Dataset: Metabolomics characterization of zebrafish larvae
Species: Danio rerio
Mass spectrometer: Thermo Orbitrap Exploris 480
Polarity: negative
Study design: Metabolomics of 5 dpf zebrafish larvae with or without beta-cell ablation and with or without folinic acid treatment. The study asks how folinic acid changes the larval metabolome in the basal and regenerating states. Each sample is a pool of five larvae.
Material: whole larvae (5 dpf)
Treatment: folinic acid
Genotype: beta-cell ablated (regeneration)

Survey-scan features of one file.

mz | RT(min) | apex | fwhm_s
145.963 | 0.11 | 3.0e6 | 20
145.963 | 0.70 | 2.1e6 | 10
145.963 | 0.86 | 2.4e6 | 8
283.264 | 1.10 | 9.2e5 | 8
103.040 | 1.14 | 2.6e6 | 16
194.906 | 1.47 | 1.4e6 | 35
134.895 | 1.48 | 2.8e6 | 17
136.892 | 1.48 | 9.3e5 | 15
145.963 | 1.54 | 2.8e6 | 25
103.040 | 1.68 | 3.0e6 | 34
93.009 | 1.72 | 9.7e5 | 28
197.003 | 1.78 | 2.4e8 | 6
117.046 | 1.78 | 7.5e6 | 6
198.001 | 1.78 | 1.6e6 | 5
412.039 | 1.78 | 1.3e6 | 5
416.995 | 1.79 | 8.8e5 | 4
440.070 | 1.79 | 7.2e5 | 5
196.993 | 1.82 | 9.3e5 | 5
265.148 | 1.83 | 1.8e7 | 3
339.200 | 1.83 | 5.0e6 | 6
293.179 | 1.83 | 2.7e6 | 3
212.998 | 1.83 | 2.6e6 | 4
309.174 | 1.83 | 2.4e6 | 3
363.023 | 1.83 | 1.5e6 | 6
279.164 | 1.83 | 1.2e6 | 3
353.200 | 1.83 | 1.2e6 | 4
196.049 | 1.83 | 1.0e6 | 4
337.205 | 1.83 | 9.5e5 | 3
311.169 | 1.84 | 3.4e7 | 6
325.184 | 1.84 | 3.3e7 | 6
297.153 | 1.84 | 1.1e7 | 6
260.023 | 1.84 | 1.8e6 | 6
330.916 | 1.84 | 1.7e6 | 6
248.080 | 1.86 | 2.8e6 | 7
230.990 | 1.86 | 2.5e6 | 6
365.038 | 1.89 | 1.5e6 | 6
465.304 | 1.89 | 9.0e5 | 6
325.149 | 1.89 | 8.1e5 | 4
241.072 | 1.89 | 8.1e5 | 6
434.237 | 1.90 | 3.8e6 | 6
341.179 | 1.90 | 3.4e6 | 6
509.330 | 1.93 | 1.2e7 | 8
327.164 | 1.93 | 4.7e6 | 6
408.221 | 1.93 | 3.6e6 | 4
354.174 | 1.93 | 3.2e6 | 6
362.237 | 1.93 | 2.8e6 | 6
348.221 | 1.93 | 2.5e6 | 5
360.221 | 1.93 | 2.2e6 | 5
157.901 | 1.93 | 1.9e6 | 6
412.253 | 1.93 | 1.6e6 | 5
418.300 | 1.93 | 1.5e6 | 6
369.980 | 1.93 | 1.5e6 | 5
346.206 | 1.93 | 1.4e6 | 6
358.206 | 1.93 | 9.4e5 | 6
388.253 | 1.93 | 9.3e5 | 5
313.148 | 1.97 | 6.2e6 | 6
334.206 | 1.97 | 4.5e6 | 5
332.190 | 1.97 | 4.3e6 | 5
344.190 | 1.97 | 9.3e5 | 5
299.132 | 1.98 | 7.8e6 | 6
306.175 | 1.98 | 7.4e6 | 6
320.190 | 1.98 | 6.6e6 | 5
318.175 | 1.98 | 5.4e6 | 6
330.174 | 1.98 | 2.9e6 | 5
304.159 | 1.98 | 2.7e6 | 6
328.158 | 1.98 | 2.6e6 | 5
865.502 | 1.98 | 1.2e6 | 7
311.186 | 1.98 | 7.5e5 | 6
112.986 | 2.00 | 3.0e6 | 6
244.029 | 2.02 | 8.7e6 | 6
330.138 | 2.02 | 2.5e6 | 6
292.159 | 2.03 | 5.1e6 | 5
226.830 | 2.03 | 2.8e6 | 9
285.117 | 2.03 | 2.3e6 | 4
355.158 | 2.03 | 7.7e5 | 4
380.714 | 2.03 | 7.5e5 | 5
85.004 | 2.03 | 7.2e5 | 43
126.905 | 2.05 | 4.4e6 | 6
145.963 | 2.09 | 3.3e6 | 48
250.014 | 2.10 | 8.5e7 | 3
327.233 | 2.10 | 5.4e7 | 6
400.180 | 2.10 | 2.5e7 | 3
215.013 | 2.10 | 1.9e7 | 3
278.143 | 2.10 | 1.8e7 | 3
274.112 | 2.10 | 1.5e7 | 3
515.305 | 2.10 | 1.0e7 | 3
276.127 | 2.10 | 9.0e6 | 3
264.127 | 2.10 | 7.9e6 | 3
357.101 | 2.10 | 6.9e6 | 3
185.028 | 2.10 | 4.7e6 | 3
246.985 | 2.10 | 4.0e6 | 3
262.112 | 2.10 | 3.9e6 | 6
231.549 | 2.10 | 3.1e6 | 3
341.143 | 2.10 | 3.1e6 | 3
290.143 | 2.10 | 2.6e6 | 3
474.217 | 2.10 | 2.5e6 | 3
447.134 | 2.10 | 2.4e6 | 3
344.153 | 2.10 | 1.8e6 | 3
529.284 | 2.10 | 1.8e6 | 3
199.007 | 2.10 | 1.8e6 | 6
239.129 | 2.10 | 1.7e6 | 6
346.169 | 2.10 | 1.6e6 | 3
343.158 | 2.10 | 1.5e6 | 3
336.185 | 2.10 | 1.5e6 | 3
364.216 | 2.10 | 1.4e6 | 3
348.185 | 2.10 | 1.4e6 | 3
255.087 | 2.10 | 1.4e6 | 3
378.232 | 2.10 | 1.4e6 | 3
370.169 | 2.10 | 1.2e6 | 3
273.186 | 2.10 | 1.2e6 | 3
350.201 | 2.10 | 1.2e6 | 7
172.958 | 2.10 | 1.1e6 | 3
372.185 | 2.10 | 1.1e6 | 3
302.107 | 2.10 | 1.1e6 | 3
343.086 | 2.10 | 1.1e6 | 3
207.012 | 2.10 | 1.1e6 | 7
376.216 | 2.10 | 1.0e6 | 3
272.096 | 2.10 | 1.0e6 | 3
194.906 | 2.10 | 1.0e6 | 6
442.227 | 2.10 | 9.8e5 | 3
300.127 | 2.10 | 9.6e5 | 3
316.739 | 2.10 | 9.5e5 | 3
362.201 | 2.10 | 8.6e5 | 3
302.143 | 2.10 | 8.4e5 | 3
288.128 | 2.10 | 7.6e5 | 3
449.150 | 2.10 | 7.4e5 | 3
250.112 | 2.16 | 4.9e6 | 4
301.217 | 2.16 | 4.8e6 | 6
327.127 | 2.16 | 3.9e6 | 4
277.181 | 2.16 | 3.5e6 | 4
134.895 | 2.16 | 3.5e6 | 6
103.040 | 2.16 | 3.1e6 | 11
309.171 | 2.16 | 2.6e6 | 7
297.244 | 2.16 | 2.4e6 | 6
171.012 | 2.16 | 2.0e6 | 4
254.982 | 2.16 | 1.9e6 | 6
116.929 | 2.16 | 1.6e6 | 5
329.249 | 2.16 | 1.5e6 | 7
320.154 | 2.16 | 1.2e6 | 5
136.892 | 2.16 | 1.1e6 | 3
303.233 | 2.16 | 7.6e5 | 6
172.007 | 2.17 | 1.5e7 | 6
279.233 | 2.17 | 3.9e6 | 8
227.202 | 2.17 | 2.3e6 | 7
249.150 | 2.17 | 1.5e6 | 6
384.149 | 2.17 | 1.2e6 | 6
253.217 | 2.17 | 1.1e6 | 7
318.138 | 2.17 | 1.1e6 | 6
293.176 | 2.20 | 2.2e7 | 5
605.406 | 2.20 | 4.0e6 | 6
269.212 | 2.20 | 3.5e6 | 6
253.123 | 2.20 | 7.9e5 | 5
280.236 | 2.20 | 7.7e5 | 8
199.170 | 2.20 | 7.5e5 | 6
301.121 | 2.20 | 7.3e5 | 6
248.096 | 2.21 | 2.9e6 | 7
236.105 | 2.21 | 1.8e6 | 4
221.155 | 2.21 | 1.2e6 | 4
241.217 | 2.21 | 8.2e5 | 7
325.202 | 2.21 | 7.7e5 | 5
255.233 | 2.23 | 1.4e7 | 10
329.047 | 2.23 | 2.7e6 | 4
153.473 | 2.23 | 8.4e5 | 5
311.223 | 2.23 | 8.4e5 | 6
334.170 | 2.23 | 8.1e5 | 5
241.181 | 2.24 | 1.2e6 | 5
294.138 | 2.24 | 9.0e5 | 5
267.091 | 2.24 | 8.9e5 | 5
171.139 | 2.26 | 1.1e6 | 5
239.060 | 2.28 | 5.2e6 | 9
313.112 | 2.28 | 3.1e6 | 5
313.079 | 2.28 | 2.7e6 | 6
417.251 | 2.28 | 1.9e6 | 7
343.170 | 2.28 | 1.5e6 | 7
283.192 | 2.28 | 9.4e5 | 10
298.239 | 2.28 | 8.0e5 | 12
531.299 | 2.29 | 1.4e8 | 5
281.249 | 2.29 | 6.7e6 | 16
374.245 | 2.29 | 3.3e6 | 8
165.041 | 2.29 | 2.4e6 | 9
223.028 | 2.29 | 2.3e6 | 12
534.299 | 2.29 | 1.8e6 | 5
197.118 | 2.29 | 1.7e6 | 6
420.250 | 2.29 | 1.2e6 | 9
239.092 | 2.29 | 1.0e6 | 6
297.047 | 2.29 | 9.5e5 | 7
437.241 | 2.29 | 9.1e5 | 5
183.103 | 2.29 | 9.0e5 | 6
161.914 | 2.29 | 8.0e5 | 7
157.123 | 2.29 | 7.9e5 | 5
93.009 | 2.30 | 1.2e6 | 5
85.004 | 2.33 | 7.3e5 | 7
117.046 | 2.34 | 6.5e6 | 5
283.109 | 2.34 | 8.8e5 | 7
254.049 | 2.34 | 8.2e5 | 5
878.497 | 2.35 | 1.0e7 | 7
206.082 | 2.35 | 3.5e6 | 5
253.145 | 2.35 | 2.6e6 | 4
209.155 | 2.35 | 1.5e6 | 4
491.208 | 2.35 | 1.3e6 | 7
381.192 | 2.37 | 5.3e6 | 5
222.081 | 2.37 | 1.6e6 | 6
213.150 | 2.37 | 1.6e6 | 5
250.014 | 2.38 | 8.7e6 | 3
327.233 | 2.38 | 5.0e6 | 3
172.007 | 2.38 | 3.4e6 | 3
880.510 | 2.38 | 3.2e6 | 9
400.180 | 2.38 | 3.1e6 | 3
278.143 | 2.38 | 1.8e6 | 4
244.029 | 2.38 | 1.3e6 | 3
215.013 | 2.38 | 1.3e6 | 3
515.305 | 2.38 | 1.3e6 | 4
274.112 | 2.38 | 1.1e6 | 3
306.175 | 2.38 | 1.0e6 | 5
248.096 | 2.38 | 9.8e5 | 3
757.614 | 2.38 | 9.7e5 | 10
389.218 | 2.38 | 9.5e5 | 7
605.406 | 2.38 | 8.8e5 | 3
327.127 | 2.38 | 8.5e5 | 3
337.250 | 2.38 | 8.1e5 | 7
509.331 | 2.38 | 7.7e5 | 4
129.056 | 2.39 | 5.5e6 | 7
219.031 | 2.39 | 1.4e6 | 5
143.108 | 2.39 | 1.3e6 | 5
233.046 | 2.39 | 1.3e6 | 5
103.040 | 2.41 | 2.3e6 | 9
299.096 | 2.41 | 1.7e6 | 5
242.049 | 2.42 | 1.9e6 | 5
228.034 | 2.45 | 9.5e6 | 5
134.895 | 2.45 | 2.3e6 | 8
133.992 | 2.45 | 8.6e5 | 5
136.892 | 2.45 | 8.1e5 | 8
227.092 | 2.45 | 7.3e5 | 5
151.033 | 2.50 | 1.0e8 | 5
117.046 | 2.50 | 3.1e7 | 5
197.039 | 2.50 | 1.8e6 | 5
194.039 | 2.50 | 1.6e6 | 5
183.066 | 2.50 | 1.4e6 | 5
187.010 | 2.50 | 1.3e6 | 5
266.107 | 2.50 | 1.1e6 | 6
806.497 | 2.51 | 3.4e6 | 7
832.513 | 2.51 | 1.2e6 | 5
290.107 | 2.52 | 1.3e6 | 9
208.065 | 2.56 | 1.7e7 | 5
300.996 | 2.56 | 7.3e6 | 5
881.518 | 2.56 | 5.8e6 | 7
855.502 | 2.56 | 3.0e6 | 5
361.187 | 2.56 | 1.9e6 | 5
257.006 | 2.56 | 1.2e6 | 5
115.040 | 2.57 | 2.2e6 | 5
206.049 | 2.59 | 1.5e6 | 5
262.076 | 2.59 | 9.1e5 | 5
185.028 | 2.60 | 4.6e6 | 11
285.080 | 2.60 | 3.8e6 | 4
264.091 | 2.60 | 2.6e6 | 7
398.076 | 2.60 | 1.1e6 | 4
238.075 | 2.60 | 7.4e5 | 5
239.060 | 2.61 | 1.4e6 | 7
857.516 | 2.61 | 7.7e5 | 10
89.024 | 2.61 | 7.5e5 | 3
379.015 | 2.62 | 2.2e6 | 3
288.929 | 2.62 | 1.8e6 | 5
375.039 | 2.62 | 1.2e6 | 5
547.295 | 2.62 | 1.1e6 | 5
89.024 | 2.63 | 8.5e5 | 5
347.171 | 2.65 | 1.3e6 | 6
213.063 | 2.67 | 3.1e6 | 6
189.004 | 2.67 | 2.8e6 | 8
230.078 | 2.67 | 1.7e6 | 6
216.063 | 2.68 | 1.8e6 | 7
268.930 | 2.68 | 1.4e6 | 5
883.534 | 2.69 | 6.2e6 | 11
180.842 | 2.69 | 3.8e6 | 5
178.844 | 2.69 | 3.8e6 | 5
80.917 | 2.69 | 3.4e6 | 5
78.919 | 2.69 | 3.1e6 | 5
224.763 | 2.69 | 1.1e6 | 6
271.065 | 2.70 | 4.0e6 | 4
242.176 | 2.70 | 4.0e6 | 4
196.000 | 2.70 | 2.9e6 | 5
93.009 | 2.70 | 1.2e6 | 24
246.992 | 2.71 | 3.8e6 | 4
329.190 | 2.72 | 4.5e6 | 7
181.000 | 2.72 | 2.7e6 | 18
169.850 | 2.72 | 1.8e6 | 8
222.765 | 2.72 | 1.5e6 | 6
167.852 | 2.72 | 1.2e6 | 9
171.103 | 2.72 | 1.1e6 | 7
243.160 | 2.72 | 8.1e5 | 4
283.264 | 2.73 | 9.4e6 | 18
121.030 | 2.73 | 7.5e6 | 4
835.532 | 2.73 | 2.5e6 | 16
194.049 | 2.73 | 8.7e5 | 5
231.124 | 2.77 | 1.1e6 | 3
101.024 | 2.78 | 1.3e6 | 5
261.007 | 2.78 | 8.3e5 | 4
834.529 | 2.79 | 4.8e6 | 16
258.044 | 2.79 | 4.1e6 | 3
244.029 | 2.79 | 1.3e6 | 3
333.156 | 2.79 | 9.5e5 | 3
228.161 | 2.79 | 9.4e5 | 3
285.055 | 2.80 | 1.2e7 | 5
243.045 | 2.80 | 1.7e6 | 5
145.963 | 2.81 | 3.4e6 | 21
229.058 | 2.81 | 1.5e6 | 4
258.102 | 2.82 | 2.0e6 | 4
232.058 | 2.82 | 1.7e6 | 4
186.052 | 2.82 | 9.6e5 | 4
397.187 | 2.83 | 3.7e6 | 3
131.071 | 2.83 | 3.0e6 | 6
460.155 | 2.83 | 1.7e6 | 3
315.175 | 2.83 | 1.5e6 | 5
238.092 | 2.83 | 9.4e5 | 6
214.145 | 2.83 | 9.1e5 | 3
288.055 | 2.85 | 9.1e5 | 4
305.161 | 2.86 | 3.3e6 | 3
278.061 | 2.86 | 9.2e5 | 4
141.019 | 2.86 | 8.3e5 | 5
885.549 | 2.87 | 2.1e6 | 20
251.094 | 2.87 | 1.8e6 | 5
836.539 | 2.87 | 9.0e5 | 29
530.789 | 2.87 | 8.0e5 | 4
185.009 | 2.88 | 5.7e6 | 61
178.066 | 2.88 | 1.4e6 | 4
552.273 | 2.88 | 1.3e6 | 4
609.331 | 2.89 | 5.8e6 | 4
358.017 | 2.89 | 4.5e6 | 4
617.273 | 2.89 | 3.1e6 | 4
524.278 | 2.89 | 2.7e6 | 4
612.330 | 2.89 | 2.5e6 | 4
626.346 | 2.89 | 1.6e6 | 4
244.086 | 2.89 | 1.3e6 | 4
343.072 | 2.89 | 1.3e6 | 3
301.159 | 2.89 | 1.2e6 | 4
496.268 | 2.89 | 1.2e6 | 3
619.289 | 2.89 | 1.1e6 | 4
583.315 | 2.89 | 1.0e6 | 4
524.300 | 2.89 | 1.0e6 | 3
568.268 | 2.89 | 9.1e5 | 4
237.079 | 2.89 | 8.5e5 | 3
218.068 | 2.90 | 2.1e6 | 6
331.072 | 2.90 | 1.8e6 | 4
287.144 | 2.90 | 1.3e6 | 5
369.130 | 2.94 | 1.8e6 | 6
178.051 | 2.95 | 1.2e7 | 12
886.553 | 2.95 | 1.0e6 | 21
93.009 | 2.95 | 8.3e5 | 23
145.963 | 2.96 | 3.3e6 | 7
332.045 | 2.99 | 8.9e5 | 12
103.040 | 3.02 | 2.6e6 | 71
293.078 | 3.05 | 1.6e6 | 14
273.128 | 3.05 | 7.6e5 | 19
85.004 | 3.05 | 7.2e5 | 6
116.929 | 3.06 | 8.4e5 | 8
90.019 | 3.07 | 8.8e5 | 12
87.009 | 3.07 | 7.2e5 | 8
116.929 | 3.13 | 8.7e5 | 5
117.056 | 3.16 | 7.5e5 | 11
90.019 | 3.19 | 8.4e5 | 12
94.981 | 3.29 | 1.0e6 | 12
116.929 | 3.29 | 8.3e5 | 8
117.056 | 3.34 | 9.1e5 | 10
136.040 | 3.43 | 1.2e6 | 16
117.056 | 3.43 | 9.5e5 | 7
93.009 | 3.45 | 9.4e5 | 24
117.056 | 3.51 | 8.1e5 | 10
217.035 | 3.52 | 2.1e6 | 38
254.991 | 3.52 | 1.1e6 | 22
136.892 | 3.52 | 9.6e5 | 18
211.061 | 3.52 | 8.6e5 | 35
191.020 | 3.52 | 7.4e5 | 42
602.302 | 3.63 | 1.4e6 | 12
99.009 | 3.63 | 1.1e6 | 20
238.996 | 3.64 | 3.6e6 | 30
253.012 | 3.64 | 3.4e6 | 32
374.222 | 3.64 | 2.8e6 | 17
271.023 | 3.64 | 1.8e6 | 31
372.304 | 3.64 | 1.3e6 | 16
362.101 | 3.64 | 1.1e6 | 18
556.318 | 3.69 | 2.3e6 | 14
220.084 | 3.76 | 8.5e6 | 27
558.334 | 3.76 | 3.1e6 | 7
218.068 | 3.77 | 1.8e6 | 16
530.302 | 3.80 | 1.0e7 | 10
256.061 | 3.80 | 1.3e6 | 24
117.028 | 3.80 | 1.3e6 | 9
537.331 | 3.80 | 7.6e5 | 11
99.009 | 3.82 | 8.4e5 | 14
181.051 | 3.85 | 1.5e6 | 34
478.294 | 3.90 | 1.0e6 | 9
221.087 | 3.90 | 8.1e5 | 29
886.515 | 3.90 | 7.2e5 | 13
480.309 | 3.94 | 7.2e6 | 7
203.020 | 3.95 | 1.9e6 | 35
293.079 | 3.95 | 1.5e6 | 8
175.025 | 3.95 | 1.1e6 | 33
376.218 | 3.95 | 7.2e5 | 11
134.895 | 3.96 | 3.4e6 | 9
292.069 | 3.96 | 2.0e6 | 27
124.991 | 3.96 | 1.1e6 | 5
